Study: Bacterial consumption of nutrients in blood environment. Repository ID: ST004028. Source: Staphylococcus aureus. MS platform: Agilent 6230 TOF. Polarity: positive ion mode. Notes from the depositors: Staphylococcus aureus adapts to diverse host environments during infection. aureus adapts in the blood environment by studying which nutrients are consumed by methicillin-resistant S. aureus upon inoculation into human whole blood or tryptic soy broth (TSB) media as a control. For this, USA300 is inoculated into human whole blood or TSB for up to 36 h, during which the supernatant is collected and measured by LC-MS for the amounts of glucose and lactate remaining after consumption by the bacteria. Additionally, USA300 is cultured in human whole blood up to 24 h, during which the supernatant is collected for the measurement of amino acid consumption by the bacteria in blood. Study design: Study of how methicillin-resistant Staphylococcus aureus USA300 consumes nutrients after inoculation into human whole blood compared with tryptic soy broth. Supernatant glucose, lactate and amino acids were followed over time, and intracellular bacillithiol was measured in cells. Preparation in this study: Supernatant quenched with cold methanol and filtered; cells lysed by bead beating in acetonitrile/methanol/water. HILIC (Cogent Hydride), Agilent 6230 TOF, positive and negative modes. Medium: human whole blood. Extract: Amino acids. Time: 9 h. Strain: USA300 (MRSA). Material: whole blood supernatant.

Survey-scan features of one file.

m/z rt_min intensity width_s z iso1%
491.309 9.30 2.7e5 15 2 60
533.292 9.30 4.6e4 15 2 58
130.155 9.32 1.4e6 21 - -
491.300 9.32 2.9e5 18 2 58
943.634 9.32 9.9e4 13 1 55
483.313 9.32 9.8e4 18 2 58
533.283 9.32 4.8e4 18 2 57
525.303 9.33 4.1e4 15 2 50
131.158 9.37 1.4e5 21 - -
162.108 9.42 1.8e5 18 - -
200.066 9.42 9.0e4 18 - -
162.119 9.43 1.9e5 21 - -
415.285 9.43 6.0e4 37 1 27
200.077 9.45 8.7e4 23 1 11
79.986 9.47 3.3e6 21 - -
97.001 9.47 2.2e6 21 - -
138.028 9.47 6.0e5 21 - -
121.011 9.47 4.2e5 21 - -
81.984 9.47 2.6e5 21 - -
98.999 9.47 1.7e5 21 - -
415.274 9.47 6.0e4 21 1 27
140.027 9.47 4.6e4 21 1 16
97.009 9.50 2.2e6 123 1 4
81.992 9.50 2.6e5 121 - -
80.996 9.53 8.8e4 123 - -
155.053 9.55 1.9e5 126 - -
141.120 9.57 6.4e4 54 1 12
99.007 9.60 1.7e5 121 1 4
273.085 9.60 1.7e5 32 1 15
79.994 9.63 3.2e6 118 - -
235.129 9.63 6.7e4 32 - -
140.035 9.63 4.5e4 136 - -
138.037 9.65 6.0e5 127 - -
121.020 9.65 4.1e5 127 - -
160.141 9.65 5.9e4 31 1 13
189.060 9.67 5.3e4 61 - -
146.120 9.80 4.4e4 21 - -
229.162 9.93 6.0e4 21 - -
241.037 10.02 1.3e5 15 1 9
241.036 10.42 2.6e5 12 1 9
106.081 10.50 4.1e4 44 - -
235.125 10.67 1.0e5 18 1 13
130.162 10.68 1.5e6 195 - -
273.081 10.68 1.5e5 16 1 13
257.107 10.68 1.1e5 16 1 15
74.099 10.77 5.6e6 201 - -
367.248 10.78 9.4e4 15 - -
162.085 10.78 4.8e4 15 - -
83.065 10.78 4.7e4 15 - -
255.058 10.78 4.1e4 12 - -
255.054 10.80 4.8e4 7 1 10
79.995 10.83 1.9e6 15 1 3
130.166 10.83 1.5e6 15 1 10
97.011 10.83 1.3e6 15 1 4
121.056 10.83 5.0e5 12 - -
138.039 10.83 3.9e5 15 - -
121.021 10.83 2.8e5 15 - -
101.078 10.83 2.6e5 15 - -
155.055 10.83 1.2e5 18 - -
132.145 10.83 9.9e4 15 - -
226.165 10.83 7.1e4 12 - -
106.956 10.83 6.3e4 15 - -
147.984 10.83 5.4e4 15 - -
171.193 10.83 4.7e4 15 - -
189.061 10.83 4.2e4 15 - -
90.096 10.83 4.1e4 15 - -
226.161 10.85 6.3e4 10 1 15
189.057 10.85 4.1e4 22 - -
144.985 10.87 3.9e4 196 - -
60.058 10.88 2.6e5 12 - -
149.135 10.88 1.1e5 15 - -
132.009 10.88 7.1e4 15 1 5
82.039 10.88 6.7e4 15 - -
87.096 10.88 5.1e4 15 - -
190.054 10.88 5.1e4 15 - -
141.114 10.90 4.8e4 21 1 13
81.036 10.93 1.6e6 15 - -
102.132 10.93 1.7e5 15 - -
118.098 10.93 1.3e5 15 - -
90.982 10.93 9.7e4 15 - -
140.083 10.93 7.2e4 15 - -
65.024 10.93 6.9e4 15 - -
77.084 10.93 5.3e4 15 - -
173.037 10.93 4.8e4 15 - -
207.210 11.13 1.0e5 8 1 13
243.187 11.13 6.5e4 10 1 15
321.204 11.13 4.2e4 10 - -
104.109 11.15 2.0e7 21 1 8
60.080 11.15 2.0e5 80 1 5
58.066 11.15 4.6e4 21 - -
152.119 11.21 5.4e4 16 - -
115.125 11.26 1.8e5 195 - -
102.128 11.26 1.7e5 164 - -
147.982 11.30 4.4e4 12 - -
230.191 11.33 2.2e5 8 1 12
296.071 11.33 8.8e4 6 - -
258.116 11.33 4.0e4 7 - -
138.038 11.35 3.4e5 12 - -
75.102 11.35 2.9e5 202 - -
149.133 11.35 1.7e5 12 1 15
